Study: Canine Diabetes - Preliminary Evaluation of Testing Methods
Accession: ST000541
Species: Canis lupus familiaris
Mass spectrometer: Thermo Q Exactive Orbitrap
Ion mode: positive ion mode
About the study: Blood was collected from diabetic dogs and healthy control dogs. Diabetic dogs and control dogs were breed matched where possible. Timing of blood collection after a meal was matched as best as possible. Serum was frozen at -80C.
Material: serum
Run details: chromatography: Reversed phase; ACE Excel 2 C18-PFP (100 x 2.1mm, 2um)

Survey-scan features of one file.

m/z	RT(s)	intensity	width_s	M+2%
90.507	527	2.1e5	2	-
323.036	527	1.7e5	3	-
102.006	527	3.1e5	15	-
82.022	529	6.5e5	3	-
90.507	529	2.2e5	3	-
183.101	529	1.9e5	2	-
329.156	530	3.3e5	2	-
79.018	530	3.1e5	5	-
82.022	530	6.3e5	1	-
251.125	531	1.9e5	2	-
90.507	532	1.8e5	2	-
177.049	532	5.4e5	2	-
156.536	532	3.7e5	2	-
130.065	532	3.1e5	2	-
79.018	532	2.9e5	4	-
179.063	532	2.1e5	3	-
171.564	533	1.7e5	2	-
283.007	533	6.8e5	2	93
245.138	533	2.7e5	2	-
238.107	534	2.9e5	2	-
82.022	534	6.2e5	3	-
83.517	534	2.1e5	1	-
319.110	535	1.6e5	2	-
217.106	535	5.1e5	3	-
271.114	535	5.2e5	2	-
83.517	536	2.0e5	1	-
90.507	536	1.9e5	2	-
363.237	536	1.8e5	2	-
241.085	536	2.5e5	3	-
253.177	536	2.3e5	2	-
309.226	537	2.6e5	5	-
109.042	537	2.4e5	87	-
83.517	537	2.2e5	3	-
365.120	537	1.7e5	2	-
331.208	537	2.6e5	4	-
129.127	538	2.2e5	4	-
89.507	538	1.4e6	4	-
82.022	538	6.1e5	2	-
153.054	539	3.3e5	7	-
303.112	539	1.6e5	2	-
90.507	539	2.2e5	3	-
82.022	540	6.1e5	2	-
363.237	540	2.4e5	4	-
79.018	540	3.3e5	6	-
83.517	540	2.2e5	3	-
221.609	541	3.7e5	2	-
90.507	541	1.8e5	2	-
82.022	541	6.2e5	1	-
229.141	541	2.8e5	3	-
224.185	541	2.5e5	2	-
207.159	542	5.3e5	2	-
82.537	542	4.3e5	17	-
102.007	542	3.0e5	10	-
185.023	542	3.9e5	142	-
200.070	542	2.9e5	2	-
329.156	543	3.7e5	2	-
79.018	543	3.4e5	1	-
113.035	543	2.4e5	6	-
89.507	543	1.3e6	2	-
171.993	543	5.7e5	235	-
208.039	543	5.2e5	152	-
345.226	543	3.2e5	2	-
106.064	543	2.5e5	2	-
380.263	543	2.2e5	2	-
102.532	544	7.0e5	281	-
79.018	544	3.5e5	1	-
90.507	544	2.3e5	3	-
133.088	544	1.3e6	3	-
130.065	544	1.2e6	2	-
82.022	544	6.1e5	3	-
111.541	544	8.4e5	5	-
95.044	544	2.8e5	21	-
83.517	544	2.3e5	3	-
199.987	545	6.2e5	207	-
202.122	545	3.0e5	3	-
82.022	545	5.9e5	1	-
82.537	545	4.2e5	17	-
363.236	546	1.7e5	2	-
89.507	546	1.2e6	1	-
83.517	546	2.1e5	2	-
79.018	547	2.8e5	1	-
187.086	547	2.2e5	2	-
89.507	548	1.2e6	2	-
90.507	548	2.1e5	2	-
79.018	548	2.8e5	1	-
329.156	549	2.4e5	3	-
83.517	549	2.3e5	3	-
156.536	549	1.7e5	2	-
233.091	549	5.0e5	2	-
95.044	550	2.4e5	2	-
352.196	550	1.6e5	2	-
89.507	551	1.3e6	3	-
82.022	551	6.1e5	4	-
177.127	551	2.2e5	3	-
79.018	551	2.7e5	2	-
70.012	551	9.1e5	56	-
82.022	551	5.9e5	3	-
184.057	552	2.1e5	2	-
83.517	552	2.2e5	3	-
208.130	552	1.9e5	12	-
202.143	553	2.8e5	2	-
79.018	553	2.7e5	2	-
189.112	553	4.9e5	2	-
175.573	553	4.4e5	2	-
171.101	554	8.5e5	2	-
125.096	554	1.8e5	3	-
268.085	554	1.8e5	2	-
79.018	554	2.9e5	3	-
152.036	554	2.3e5	3	-
188.061	554	9.8e5	2	-
143.031	554	2.0e5	2	-
83.517	554	2.0e5	1	-
83.517	555	1.9e5	1	-
89.507	556	1.2e6	3	-
82.022	557	6.0e5	4	-
148.075	557	1.1e6	2	-
279.120	557	2.9e5	3	-
79.018	557	2.8e5	2	-
83.517	557	2.2e5	2	-
89.507	558	1.3e6	2	-
90.507	559	2.4e5	11	-
183.078	559	1.1e6	2	3
79.018	559	2.6e5	1	-
95.044	560	2.6e5	6	-
104.532	560	1.8e5	113	-
89.507	560	1.2e6	2	-
79.018	560	2.5e5	3	-
90.507	560	2.2e5	3	-
83.517	560	2.3e5	3	-
101.060	561	1.3e6	3	-
208.154	561	8.8e5	3	-
131.106	561	5.2e5	4	-
170.553	561	2.8e5	2	-
236.185	561	1.9e5	4	-
220.100	561	8.2e5	2	5
156.067	561	2.4e5	3	-
73.065	561	2.0e5	3	-
220.136	562	2.9e5	2	-
83.517	563	2.2e5	2	-
89.507	563	1.3e6	2	-
82.022	563	6.0e5	6	-
90.507	563	2.6e5	3	-
79.018	564	2.5e5	3	-
251.161	564	2.4e5	2	-
83.517	564	2.3e5	2	-
251.125	564	1.9e5	3	-
95.044	564	2.3e5	2	-
516.298	565	4.0e5	3	8
82.537	566	4.1e5	11	-
82.022	566	5.7e5	2	-
103.031	566	4.3e5	138	-
89.507	566	1.4e6	5	-
82.022	566	6.6e5	1	-
99.014	566	3.0e5	48	-
83.517	566	2.6e5	2	-
267.120	566	2.5e5	2	-
90.507	566	2.2e5	1	-
384.294	567	1.9e5	5	-
216.159	567	3.1e5	2	-
198.148	567	2.4e5	2	-
83.517	567	2.2e5	2	-
345.226	568	4.0e5	2	-
79.018	568	2.3e5	4	-
82.022	568	5.7e5	2	-
212.603	568	1.8e5	4	-
239.125	569	2.8e5	3	-
90.507	569	2.5e5	4	-
95.044	570	2.6e5	5	-
89.507	570	1.3e6	2	-
82.022	570	5.9e5	2	-
327.216	570	2.8e5	3	-
82.537	571	3.5e5	1	-
89.507	572	1.3e6	2	-
222.058	572	1.7e5	2	-
77.999	572	1.6e5	14	-
218.211	573	3.3e5	2	-
95.044	573	2.7e5	4	-
194.081	573	3.4e5	2	-
79.018	573	2.6e5	5	-
196.144	574	2.5e5	2	-
82.022	574	5.9e5	5	-
337.037	574	2.8e5	4	-
257.080	574	6.1e5	4	-
90.507	575	2.4e5	1	-
83.517	575	2.3e5	3	-
90.507	576	2.9e5	3	-
89.507	577	1.3e6	4	-
82.022	577	5.9e5	1	-
82.537	577	3.8e5	7	-
83.517	577	2.1e5	3	-
82.022	578	5.6e5	1	-
83.517	578	2.1e5	3	-
79.018	578	2.5e5	2	-
345.226	578	1.9e5	2	-
193.973	579	1.8e5	88	-
82.537	579	3.7e5	6	-
79.018	580	2.1e5	1	-
95.044	581	2.5e5	2	-
89.507	582	1.3e6	1	-
295.151	582	3.5e5	2	-
79.018	582	2.4e5	2	-
233.174	582	2.9e5	4	-
90.507	582	3.0e5	1	-
255.156	582	2.4e5	4	-
83.517	582	2.3e5	2	-
160.075	583	3.1e5	2	-
89.507	583	1.3e6	2	-
82.022	583	6.0e5	7	-
102.007	583	3.2e5	16	-
146.060	584	5.0e5	2	-
95.044	584	2.7e5	4	-
147.062	584	3.0e5	16	-
272.131	584	2.5e5	2	-
79.018	585	2.4e5	3	-
83.517	585	2.1e5	2	-
135.080	585	3.3e5	2	-
73.532	585	1.6e5	3	-
233.078	586	1.3e6	2	-
149.059	586	2.4e5	2	-
83.517	586	2.2e5	1	-
211.096	586	1.8e5	2	-
141.127	586	1.7e5	10	-
79.018	586	2.2e5	2	-
82.537	587	3.5e5	4	-
254.059	587	3.8e5	2	-
82.022	588	6.1e5	3	-
95.044	588	2.5e5	3	-
83.517	588	2.4e5	3	-
295.151	589	2.2e5	2	-
83.517	589	2.2e5	1	-
79.018	589	2.2e5	3	-
82.537	590	3.7e5	4	-
88.076	590	2.4e5	66	-
162.067	591	3.5e5	2	-
185.116	591	2.5e5	3	-
130.065	591	4.3e5	2	3
83.517	592	2.1e5	3	-
171.138	592	1.7e5	2	-
327.216	592	2.7e5	2	-
89.507	593	1.3e6	2	-
363.216	593	6.5e5	2	-
82.537	593	3.5e5	2	-
79.018	593	2.1e5	2	-
83.517	594	1.8e5	1	-
231.076	594	1.0e6	2	-
442.336	594	2.1e5	5	-
89.507	595	1.3e6	1	-
82.537	596	3.2e5	5	-
79.018	596	2.2e5	2	-
83.517	596	2.2e5	2	-
327.215	596	2.6e5	2	-
223.168	596	3.8e5	4	-
222.146	597	3.5e5	8	-
89.507	597	1.3e6	7	-
102.005	597	2.8e5	5	-
95.044	597	2.5e5	1	-
82.022	597	5.7e5	3	-
83.517	597	2.1e5	1	-
102.007	597	3.1e5	11	-
90.507	598	3.5e5	18	-
200.164	599	5.5e5	7	-
82.537	599	2.9e5	4	-
216.159	599	2.8e5	2	-
79.018	600	2.4e5	4	-
554.244	600	7.7e5	4	10
141.091	600	1.7e5	12	-
538.280	600	8.8e5	3	8
835.370	600	2.8e5	2	23
107.048	600	2.3e5	2	-
164.068	600	1.9e5	2	-
221.092	600	1.8e5	4	-
305.043	600	1.8e5	3	-
151.111	600	1.7e5	27	-
123.044	600	1.1e6	2	-
462.266	600	8.0e5	3	-
194.052	600	7.2e5	2	-
304.114	600	4.8e5	2	-
159.530	600	3.8e5	3	-
201.570	600	2.6e5	2	-
152.560	600	1.8e5	2	-
245.044	600	1.4e6	2	-
172.057	600	7.6e5	2	-
119.049	600	5.2e5	2	-
147.044	600	5.1e5	2	-
224.128	600	2.8e5	2	-
223.049	600	2.7e5	2	-
346.070	600	2.3e5	2	-
175.535	600	2.3e5	3	-
366.085	600	2.0e5	2	-
273.075	601	3.8e5	3	-
402.132	601	1.9e5	2	-
160.549	601	1.9e5	2	-
230.174	601	4.4e5	2	-
79.018	601	2.5e5	1	-
212.164	601	2.3e5	2	-
252.156	601	2.3e5	2	-
377.185	601	2.2e5	2	-
90.507	602	2.9e5	2	-
169.122	602	1.7e5	31	-
265.081	602	3.6e5	3	-
216.195	602	2.1e5	2	-
82.537	603	3.1e5	2	-
88.076	603	2.4e5	28	-
89.507	603	1.3e6	2	-
223.169	603	2.7e5	4	-
263.161	603	1.8e5	3	-
79.018	603	2.2e5	2	-
83.517	604	2.0e5	2	-
349.257	604	1.7e5	2	-
95.044	604	2.8e5	7	-
237.109	604	2.0e5	2	-
82.022	605	5.8e5	9	-
79.018	605	2.1e5	4	-
83.517	605	2.0e5	3	-
82.537	606	3.3e5	2	-
195.137	606	5.2e5	2	-
109.042	606	2.4e5	21	-
83.517	608	2.0e5	2	-
82.537	608	3.4e5	5	-
102.006	608	3.2e5	22	-
92.522	608	3.8e5	52	-
91.024	609	2.0e5	63	-
95.044	609	2.8e5	7	-
79.018	609	2.4e5	4	-
83.517	609	1.9e5	2	-
91.504	609	1.6e5	2	-
103.037	610	2.2e5	84	-
89.507	610	1.3e6	1	-
213.146	610	1.2e6	2	-
311.146	610	2.1e5	3	-
191.164	610	8.7e5	2	-
102.062	611	2.5e5	4	-
89.507	611	1.3e6	1	-
209.117	611	3.1e5	2	-
102.005	612	2.9e5	5	-
83.517	612	2.2e5	2	-
95.044	613	2.5e5	2	-
82.537	613	2.8e5	1	-
308.221	613	2.4e5	2	-
95.044	614	2.4e5	1	-
91.504	614	1.8e5	3	-
349.257	614	1.7e5	2	-
82.537	614	3.2e5	1	-
89.507	615	1.3e6	2	-
193.973	616	2.0e5	82	-
79.018	616	2.1e5	1	-
83.517	617	1.9e5	1	-
89.507	617	1.2e6	1	-
82.537	617	3.3e5	4	-
70.012	617	8.0e5	22	-
79.018	618	2.0e5	1	-
91.504	618	1.9e5	5	-
95.044	618	2.8e5	3	-
94.546	618	2.5e5	84	-
221.091	618	2.0e5	2	-
89.507	618	1.3e6	3	-
79.018	618	2.1e5	3	-
83.517	619	2.2e5	6	-
91.504	619	1.7e5	2	-
317.210	620	6.5e5	2	-
188.070	620	5.1e5	2	-
388.268	620	5.0e5	2	-
225.611	620	3.1e5	2	-
311.146	620	1.8e5	3	-
393.224	620	3.7e5	2	-
84.064	620	2.8e5	16	-
500.378	620	2.4e5	5	-
82.537	621	3.1e5	4	-
79.018	621	2.1e5	3	-
89.507	621	1.2e6	2	-
82.022	621	5.7e5	5	-
89.507	622	1.1e6	1	-
427.266	623	1.8e5	2	-
387.273	623	1.9e5	2	-
291.216	623	2.1e5	5	-
95.044	624	2.6e5	3	-
313.197	624	1.8e5	5	-
79.018	624	1.8e5	2	-
89.507	625	1.2e6	2	-
82.022	625	5.3e5	1	-
89.507	626	1.2e6	1	-
83.517	626	2.0e5	5	-
82.537	626	3.1e5	3	-
79.018	626	2.0e5	3	-
123.080	627	2.4e5	3	-
90.507	627	5.1e5	28	-
91.504	627	2.2e5	8	-
82.022	628	5.5e5	3	-
89.507	628	1.1e6	1	-
82.537	628	3.2e5	3	-
95.044	628	2.6e5	3	-
427.266	628	9.4e5	2	5
405.284	628	5.7e5	2	-
242.632	628	4.4e5	2	-
387.273	628	2.2e5	2	-
109.042	628	2.2e5	58	-
83.517	628	2.1e5	1	-
422.310	628	1.8e5	2	-
177.078	629	5.9e5	2	-
102.007	629	2.9e5	4	-
